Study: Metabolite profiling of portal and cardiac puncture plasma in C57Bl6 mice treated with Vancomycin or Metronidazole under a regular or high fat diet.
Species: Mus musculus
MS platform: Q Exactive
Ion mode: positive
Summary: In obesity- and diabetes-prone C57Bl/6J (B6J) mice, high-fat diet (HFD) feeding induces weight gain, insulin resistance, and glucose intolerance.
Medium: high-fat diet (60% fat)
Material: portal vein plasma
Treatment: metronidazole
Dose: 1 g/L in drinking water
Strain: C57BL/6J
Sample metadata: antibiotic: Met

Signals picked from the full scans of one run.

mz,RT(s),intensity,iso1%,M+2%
227.078,399,2.6e5,-,-
157.075,399,2.1e5,-,-
448.339,399,2.0e5,-,-
159.091,399,5.7e5,8,-
87.171,399,4.8e5,-,-
146.059,399,3.4e5,-,-
792.545,399,2.9e5,80,-
87.060,400,2.4e6,-,-
796.612,400,9.9e5,-,-
195.639,400,4.4e5,-,-
778.531,400,2.9e5,56,-
428.371,400,1.1e6,29,-
87.396,400,1.7e6,-,-
234.068,400,1.1e6,11,-
87.508,400,1.1e6,-,-
768.547,400,5.5e5,50,-
798.589,400,5.3e5,39,-
196.142,401,1.9e5,-,-
742.570,401,6.4e5,44,-
87.619,401,4.8e5,-,-
87.174,401,1.7e6,-,-
87.172,401,1.1e6,-,-
301.120,401,3.1e5,-,-
87.508,402,2.7e6,-,-
196.646,402,5.9e5,-,-
380.253,402,2.2e5,-,-
787.499,402,2.0e5,-,-
84.282,402,1.2e6,-,-
770.561,402,7.8e5,61,-
196.897,402,2.3e5,-,-
87.733,402,2.2e5,-,-
771.600,402,2.1e5,-,-
87.622,402,5.5e5,-,-
754.531,402,4.4e5,53,-
84.393,403,1.1e6,-,-
209.091,403,3.5e5,-,-
772.613,403,6.6e5,41,-
117.065,403,4.1e5,-,-
84.617,403,3.7e5,-,-
84.507,403,1.8e6,-,-
84.618,403,7.9e5,-,-
775.596,404,6.7e5,-,-
424.339,404,8.6e5,29,-
84.059,404,2.6e5,-,-
759.623,404,6.0e5,-,-
759.473,404,3.1e5,-,-
184.072,404,1.4e6,-,-
84.505,404,8.5e5,-,-
178.133,404,3.7e5,-,-
189.639,405,8.0e5,-,-
759.657,405,3.4e5,-,-
158.091,405,2.6e5,-,-
84.619,405,1.1e6,-,-
270.216,405,3.1e5,-,-
189.890,405,3.1e5,-,-
759.637,405,9.9e5,63,23
84.507,405,2.3e6,-,-
744.584,406,2.0e6,52,-
744.548,406,1.8e6,49,-
746.563,406,1.6e6,40,-
774.629,406,3.7e5,56,-
769.552,406,3.0e5,88,-
81.615,406,5.1e5,-,-
425.284,406,2.8e5,-,-
81.393,406,2.4e5,-,-
84.731,406,2.2e5,-,-
730.532,407,2.1e6,51,-
719.572,407,2.9e5,-,-
776.607,407,2.1e5,71,-
771.061,407,2.1e5,-,-
84.507,407,1.7e6,-,-
748.577,407,8.0e5,45,15
382.269,407,2.4e5,-,-
718.568,407,6.2e5,-,-
166.085,408,2.9e6,-,-
81.617,408,1.3e6,-,-
564.355,408,1.2e6,32,8
398.324,408,1.1e6,26,-
764.599,408,9.8e5,21,-
81.616,408,8.5e5,-,-
81.728,408,5.1e5,-,-
234.097,408,2.9e5,-,-
81.727,408,2.9e5,-,-
704.516,408,1.9e5,-,-
758.618,408,3.7e5,-,-
232.081,408,2.6e5,-,-
369.283,408,1.9e5,-,-
206.091,408,3.4e5,-,-
239.147,408,2.5e5,-,-
720.584,408,2.1e6,42,11
706.532,408,1.9e6,38,10
720.548,408,6.4e5,50,11
406.188,408,2.3e5,-,-
648.375,409,1.2e6,34,-
128.130,409,4.4e5,-,-
653.330,409,2.0e5,43,-
371.324,409,4.6e5,32,-
88.075,409,3.8e5,-,-
176.070,409,2.7e5,-,-
193.096,409,6.3e5,12,-
301.283,409,4.8e5,21,-
213.062,409,3.9e5,12,-
393.306,409,3.6e5,-,-
347.140,410,5.4e5,25,-
396.308,410,2.8e5,36,-
141.000,410,2.4e5,-,-
191.080,410,6.5e5,-,-
144.981,410,6.5e5,-,-
272.206,410,5.2e5,17,-
252.180,410,2.3e5,-,-
128.130,410,2.8e6,-,-
121.083,410,1.3e6,-,-
75.099,410,5.0e5,-,-
369.122,410,2.8e5,-,-
118.064,410,2.7e5,-,-
114.066,410,2.3e5,-,-
131.048,411,4.0e5,8,-
146.979,411,3.7e5,-,-
103.054,411,1.9e5,-,-
149.059,411,6.7e5,12,-
167.083,411,2.9e5,-,-
210.049,411,2.1e6,11,-
221.091,411,3.9e5,15,-
168.089,411,2.2e5,-,-
190.085,411,2.2e5,-,-
127.124,412,1.1e6,-,-
218.099,412,9.4e5,13,-
352.068,412,5.3e5,16,-
151.096,412,3.2e5,-,-
776.572,412,3.1e5,53,18
774.557,412,2.7e5,-,-
157.109,412,1.9e5,-,-
102.127,412,2.1e6,-,-
372.308,412,1.0e6,22,-
370.292,412,7.7e5,26,-
130.158,412,5.5e5,11,-
88.112,413,4.1e5,5,-
101.070,413,7.5e5,6,-
145.169,413,2.6e5,-,-
83.060,414,3.0e5,-,-
204.044,414,2.1e5,-,-
101.070,414,9.5e5,-,-
75.099,414,6.6e5,-,-
171.185,414,5.5e5,-,-
130.097,414,5.2e5,6,-
100.111,415,2.0e5,-,-
286.221,415,4.6e5,17,-
146.164,415,3.5e5,9,-
124.086,415,3.4e5,-,-
173.200,415,2.9e5,13,-
72.080,415,2.2e5,-,-
173.077,415,3.7e5,-,-
128.081,416,8.3e5,7,-
139.122,416,2.9e5,-,-
229.201,416,2.1e5,-,-
158.153,416,3.8e5,14,-
427.300,417,3.9e5,-,-
155.010,417,7.1e5,-,-
347.296,417,4.5e5,15,-
135.101,417,2.4e5,-,-
72.080,417,2.5e6,-,-
74.060,417,2.2e5,-,-
261.129,417,1.9e5,-,-
276.124,418,3.7e5,-,-
195.137,418,2.7e5,-,-
173.148,418,2.6e5,-,-
126.054,418,2.3e5,-,-
198.973,418,2.0e5,-,-
165.054,418,2.0e6,-,-
173.152,418,5.0e5,-,-
203.222,418,2.7e5,-,-
274.095,418,2.7e5,-,-
123.043,418,2.3e5,-,-
136.075,418,1.1e6,16,-
226.043,418,8.9e5,17,-
698.358,418,2.2e5,-,-
234.156,419,1.3e6,-,-
154.122,419,4.9e5,-,-
613.335,419,3.7e5,-,-
100.075,419,3.0e5,-,-
166.057,419,2.1e5,-,-
305.155,419,1.9e5,-,-
150.127,419,1.8e6,14,-
608.381,419,7.6e5,25,-
159.944,419,1.8e5,-,-
80.024,419,2.6e5,-,-
391.281,419,2.3e5,-,-
362.017,419,1.9e5,-,-
194.127,419,6.8e5,-,-
697.355,419,6.8e5,-,-
198.184,419,4.1e5,-,-
235.159,419,3.0e5,-,-
187.021,419,2.0e5,-,-
346.704,420,2.9e5,-,-
692.400,421,9.4e5,31,13
209.104,421,3.0e5,-,-
355.217,421,3.3e5,53,-
195.122,421,6.5e5,-,-
344.277,421,2.1e5,-,-
229.201,421,2.0e5,-,-
130.158,421,1.9e5,-,-
185.164,421,8.3e5,9,-
226.950,421,6.6e5,-,-
130.108,421,2.9e5,-,-
146.979,421,2.3e5,-,-
87.055,421,2.1e5,-,-
240.179,422,1.9e5,-,-
143.154,422,4.5e5,-,-
173.077,422,4.2e5,7,-
217.103,422,3.9e5,-,-
100.111,422,1.9e5,-,-
102.127,422,2.5e6,7,-
173.200,422,2.9e5,-,-
158.963,422,2.2e5,-,-
176.065,423,7.4e5,-,-
90.091,423,3.6e5,-,-
116.081,423,8.1e5,-,-
160.107,423,8.4e5,-,-
192.158,424,1.3e6,11,-
237.085,425,4.1e5,13,-
482.216,425,2.6e5,24,-
784.577,425,2.1e5,-,-
329.140,426,5.7e5,15,-
244.051,426,2.6e5,-,-
173.127,426,2.2e5,-,-
312.038,426,3.4e5,-,-
141.000,426,3.0e5,-,-
397.127,426,2.4e5,-,-
75.099,427,8.6e5,-,-
442.350,427,2.2e5,24,-
118.097,427,3.6e5,-,-
102.127,427,2.1e6,-,-
797.646,427,2.4e5,57,-
150.058,428,1.1e6,-,-
75.099,428,1.0e6,-,-
211.068,428,2.0e5,-,-
133.105,428,1.5e6,-,-
799.662,429,1.4e6,-,-
783.630,429,9.7e5,50,-
133.031,429,5.1e5,-,-
189.086,430,6.9e5,9,-
652.406,430,5.0e5,31,7
87.293,430,1.9e5,-,-
133.031,430,1.1e6,6,5
130.086,430,7.9e5,8,-
736.427,430,6.9e5,35,9
377.230,430,9.4e5,40,-
166.052,430,7.2e5,-,-
368.717,430,3.0e5,37,-
771.630,431,4.2e5,50,-
104.052,431,3.6e5,-,-
170.024,431,2.0e5,-,-
757.615,431,1.6e6,46,-
773.646,431,9.3e5,44,-
302.194,431,2.7e5,16,-
344.226,431,2.2e5,20,-
779.597,431,1.9e5,57,-
194.021,432,3.2e5,-,-
148.042,432,2.2e6,5,4
781.613,432,3.0e5,-,-
759.630,433,2.4e6,47,12
244.052,433,2.0e5,8,-
727.562,433,4.4e5,54,-
329.140,433,4.2e5,-,-
788.665,433,2.0e6,27,7
75.100,433,5.1e5,-,-
192.158,433,3.9e5,14,-
482.216,433,2.4e5,20,-
147.076,433,2.3e5,-,-
397.127,433,2.2e5,-,-
746.621,433,2.0e5,32,-
312.038,434,3.6e5,9,-
102.127,434,1.9e6,-,-
745.615,434,4.2e5,-,-
729.584,434,2.3e6,48,-
753.580,434,6.3e5,41,-
751.565,434,3.4e5,52,-
364.103,434,2.6e5,21,-
274.109,435,2.2e5,-,-
102.127,436,2.1e6,-,-
123.091,436,8.3e5,-,-
78.171,436,3.0e5,-,-
717.584,436,5.2e5,44,14
102.127,437,2.0e6,-,-
78.172,437,7.3e5,-,-
78.283,437,3.2e5,-,-
123.091,437,9.3e5,8,-
78.284,437,4.6e5,-,-
78.172,437,1.1e6,-,-
116.106,437,8.8e5,-,-
726.554,438,1.6e6,-,-
741.523,438,2.4e5,46,17
78.173,438,1.2e6,-,-
184.072,438,8.7e5,6,-
75.100,438,5.9e5,-,-
78.284,438,5.1e5,-,-
114.091,438,4.4e5,7,-
236.163,438,2.0e5,16,-
726.052,439,3.5e5,17,-
443.295,439,2.6e5,32,-
343.283,439,2.1e5,42,-
77.949,439,1.8e5,-,-
116.106,439,2.3e6,5,-
719.564,439,3.1e5,47,-
357.233,439,2.7e5,39,-
399.243,440,1.2e6,38,-
104.106,440,3.6e5,-,-
696.432,440,2.2e5,33,-
102.127,440,2.1e6,-,-
780.452,440,2.6e5,41,-
675.537,441,6.7e5,45,10
85.076,441,2.2e5,-,-
793.537,441,7.1e5,45,9
401.721,441,2.9e5,39,-
791.521,441,2.1e5,66,-
723.535,442,1.1e6,52,-
102.127,442,2.3e6,-,-
711.535,442,1.6e6,41,10
779.521,442,3.0e5,-,-
232.114,442,1.1e6,-,-
122.080,442,2.0e5,-,-
697.519,443,1.3e6,40,9
765.506,443,2.7e5,43,-
703.359,443,5.7e5,-,-
568.889,443,5.5e5,-,-
771.346,443,5.2e5,-,-
85.648,444,2.3e5,-,-
70.539,444,2.1e5,-,-
363.927,444,2.5e6,37,-
90.973,444,9.6e5,-,-
600.878,444,5.4e5,-,-
704.862,444,4.5e5,-,-
669.366,444,3.6e5,61,-
78.092,444,1.9e5,-,-
737.353,444,5.7e5,65,-
101.003,444,4.2e5,-,-
157.083,444,2.1e5,-,-
236.070,444,1.3e6,18,-
295.940,444,1.1e6,-,-
105.042,444,7.3e5,-,-
135.002,444,7.3e5,-,-
202.179,444,5.2e5,-,-
78.094,444,3.6e5,-,-
639.771,444,1.9e5,-,-
736.851,445,2.3e6,16,-
668.865,445,1.6e6,-,-
703.861,445,1.3e6,-,-
70.540,445,4.1e5,-,-
772.848,445,4.2e5,-,-
199.989,445,2.9e5,-,-
635.373,445,2.6e5,-,-
132.002,446,1.7e6,-,-
185.114,446,4.6e5,-,-
630.442,446,3.9e5,42,-
188.088,446,3.2e5,-,-
270.976,446,3.0e5,-,-
160.967,446,6.6e5,-,-
294.930,446,3.2e5,-,-
277.096,446,2.4e5,-,-
158.957,446,5.6e5,-,-
296.941,447,4.0e5,-,-
304.057,447,2.5e5,-,-
608.461,447,2.2e5,-,-
158.958,448,2.4e5,-,-
299.104,448,2.4e5,-,-
261.129,448,2.8e5,-,-
628.426,449,2.0e5,44,-
173.077,449,6.7e5,11,-
217.103,449,5.6e5,-,-
164.067,449,1.9e5,-,-
162.049,449,3.0e6,-,-
145.108,450,1.3e6,11,-
103.086,450,4.0e5,-,-
242.924,450,2.6e5,-,-
102.127,450,2.9e6,-,-
126.136,450,8.1e5,-,-
222.078,450,3.0e5,-,-
135.101,450,2.2e5,-,-
379.246,451,3.9e5,37,-
102.127,451,2.8e6,-,-
501.984,451,4.7e5,20,-
178.992,451,2.5e5,-,-
423.734,451,2.4e5,35,-
569.971,451,1.9e5,-,-
100.075,451,1.8e5,-,-
366.010,451,6.7e5,8,-
433.997,451,5.9e5,11,-
142.086,451,2.3e5,-,-
230.036,451,1.9e6,-,-
369.096,451,1.5e6,-,-
385.143,451,7.4e5,24,15
602.412,451,4.5e5,34,-
261.143,451,4.1e5,18,-
437.083,451,3.4e5,-,-
505.070,451,2.8e5,26,-
573.057,451,2.2e5,18,-
580.430,452,8.8e5,34,10
421.758,452,3.9e5,41,-
222.147,452,3.4e5,16,-
80.131,452,3.1e6,-,-
